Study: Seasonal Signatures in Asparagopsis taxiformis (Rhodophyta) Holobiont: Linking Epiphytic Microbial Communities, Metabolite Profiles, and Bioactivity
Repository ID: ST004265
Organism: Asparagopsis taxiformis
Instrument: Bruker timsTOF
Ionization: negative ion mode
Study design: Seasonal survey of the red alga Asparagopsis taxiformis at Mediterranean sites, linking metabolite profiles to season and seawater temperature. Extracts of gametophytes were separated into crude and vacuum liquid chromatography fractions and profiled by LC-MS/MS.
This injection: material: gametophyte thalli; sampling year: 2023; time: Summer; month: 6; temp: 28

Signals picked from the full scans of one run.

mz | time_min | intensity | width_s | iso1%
596.5702 | 4.48 | 1.2e3 | 6 | -
510.5877 | 4.53 | 2.3e3 | 9 | -
508.5898 | 4.55 | 2.4e3 | 11 | -
202.9761 | 4.55 | 1.7e3 | 8 | -
282.7758 | 4.56 | 4.1e3 | 14 | -
284.7738 | 4.56 | 3.5e3 | 14 | -
806.4425 | 4.56 | 3.0e3 | 21 | -
280.7783 | 4.56 | 1.7e3 | 11 | -
286.7709 | 4.56 | 1.4e3 | 8 | -
121.0297 | 4.56 | 1.1e3 | 10 | -
804.4445 | 4.60 | 2.4e3 | 31 | -
446.7548 | 4.60 | 1.3e3 | 9 | -
406.7616 | 4.60 | 1.2e3 | 9 | -
318.7618 | 4.62 | 4.7e3 | 43 | -
808.4396 | 4.62 | 2.1e3 | 30 | -
440.6629 | 4.64 | 2.2e3 | 24 | -
316.7959 | 4.64 | 1.8e3 | 7 | -
292.8463 | 4.66 | 1.3e3 | 26 | -
364.7315 | 4.70 | 2.6e3 | 16 | -
368.9176 | 4.70 | 2.0e3 | 22 | -
230.9126 | 4.72 | 2.2e3 | 14 | -
977.3613 | 4.72 | 1.5e3 | 13 | -
120.0219 | 4.74 | 5.1e3 | 13 | -
388.7488 | 4.74 | 3.5e3 | 15 | -
390.7473 | 4.74 | 3.3e3 | 13 | -
366.7296 | 4.74 | 2.9e3 | 15 | -
228.9147 | 4.74 | 2.3e3 | 17 | -
308.8236 | 4.74 | 1.9e3 | 9 | -
306.8280 | 4.74 | 1.6e3 | 9 | -
380.7454 | 4.74 | 1.4e3 | 13 | -
472.6716 | 4.76 | 5.1e3 | 11 | -
436.7529 | 4.76 | 4.9e3 | 9 | -
434.7547 | 4.76 | 4.7e3 | 9 | -
392.7637 | 4.76 | 2.2e3 | 30 | -
390.7656 | 4.76 | 2.2e3 | 8 | -
438.7519 | 4.76 | 2.0e3 | 8 | -
635.6040 | 4.76 | 1.8e3 | 37 | -
314.8165 | 4.76 | 1.8e3 | 15 | -
346.8431 | 4.76 | 1.4e3 | 7 | -
637.6017 | 4.78 | 4.9e3 | 35 | -
256.8459 | 4.78 | 3.1e3 | 13 | -
260.8421 | 4.78 | 3.1e3 | 12 | -
280.8286 | 4.78 | 2.7e3 | 26 | -
218.9301 | 4.78 | 2.6e3 | 13 | -
180.9331 | 4.78 | 2.3e3 | 8 | -
432.7569 | 4.78 | 2.2e3 | 8 | -
282.8264 | 4.78 | 1.9e3 | 9 | -
378.7472 | 4.78 | 1.8e3 | 12 | -
258.8438 | 4.81 | 5.3e3 | 10 | -
248.9235 | 4.81 | 3.2e3 | 22 | -
621.5892 | 4.81 | 2.8e3 | 40 | -
242.1769 | 4.81 | 2.5e3 | 9 | -
220.9284 | 4.81 | 2.3e3 | 8 | -
344.8448 | 4.81 | 1.8e3 | 13 | -
592.6161 | 4.81 | 1.7e3 | 29 | -
641.5973 | 4.81 | 1.7e3 | 34 | -
639.5993 | 4.83 | 5.0e3 | 36 | -
116.8935 | 4.83 | 3.3e3 | 20 | -
362.7344 | 4.83 | 1.2e3 | 8 | -
151.0402 | 4.85 | 3.6e3 | 15 | -
426.7513 | 4.85 | 2.1e3 | 24 | -
324.7561 | 4.87 | 4.4e3 | 56 | -
595.6097 | 4.87 | 3.4e3 | 38 | -
114.8957 | 4.87 | 2.5e3 | 20 | -
410.8547 | 4.89 | 2.0e3 | 6 | -
516.6627 | 4.89 | 2.0e3 | 10 | -
372.7315 | 4.89 | 1.2e3 | 6 | -
518.6603 | 4.91 | 1.9e3 | 12 | -
374.7294 | 4.91 | 1.3e3 | 17 | -
332.7192 | 4.93 | 4.9e3 | 22 | -
571.6047 | 4.93 | 2.6e3 | 39 | -
514.6643 | 4.93 | 1.7e3 | 5 | -
491.6779 | 4.93 | 1.5e3 | 21 | -
374.7548 | 4.93 | 1.4e3 | 25 | -
590.6189 | 4.93 | 1.4e3 | 12 | -
575.6005 | 4.97 | 2.8e3 | 37 | -
298.8209 | 4.97 | 1.6e3 | 7 | -
493.6756 | 4.97 | 1.3e3 | 21 | -
573.6030 | 5.00 | 4.1e3 | 37 | -
587.6174 | 5.00 | 3.9e3 | 38 | -
619.5912 | 5.00 | 2.6e3 | 41 | -
305.9643 | 5.00 | 2.2e3 | 8 | -
538.7002 | 5.00 | 2.0e3 | 12 | -
594.6133 | 5.00 | 1.3e3 | 14 | -
370.7444 | 5.02 | 1.7e3 | 16 | -
347.7531 | 5.04 | 1.7e3 | 8 | -
345.7552 | 5.04 | 1.5e3 | 6 | -
178.8445 | 5.07 | 3.7e3 | 55 | -
366.7479 | 5.07 | 2.4e3 | 21 | -
368.7458 | 5.09 | 3.9e3 | 21 | -
472.7707 | 5.09 | 3.4e3 | 7 | -
474.7686 | 5.09 | 3.0e3 | 10 | -
222.0776 | 5.11 | 4.3e3 | 9 | -
426.8502 | 5.11 | 3.8e3 | 10 | -
145.0142 | 5.11 | 1.7e3 | 11 | -
424.6693 | 5.16 | 5.1e3 | 10 | -
426.6661 | 5.16 | 4.0e3 | 10 | -
358.7392 | 5.16 | 3.7e3 | 12 | -
346.7793 | 5.16 | 1.6e3 | 36 | -
467.6692 | 5.16 | 1.1e3 | 10 | -
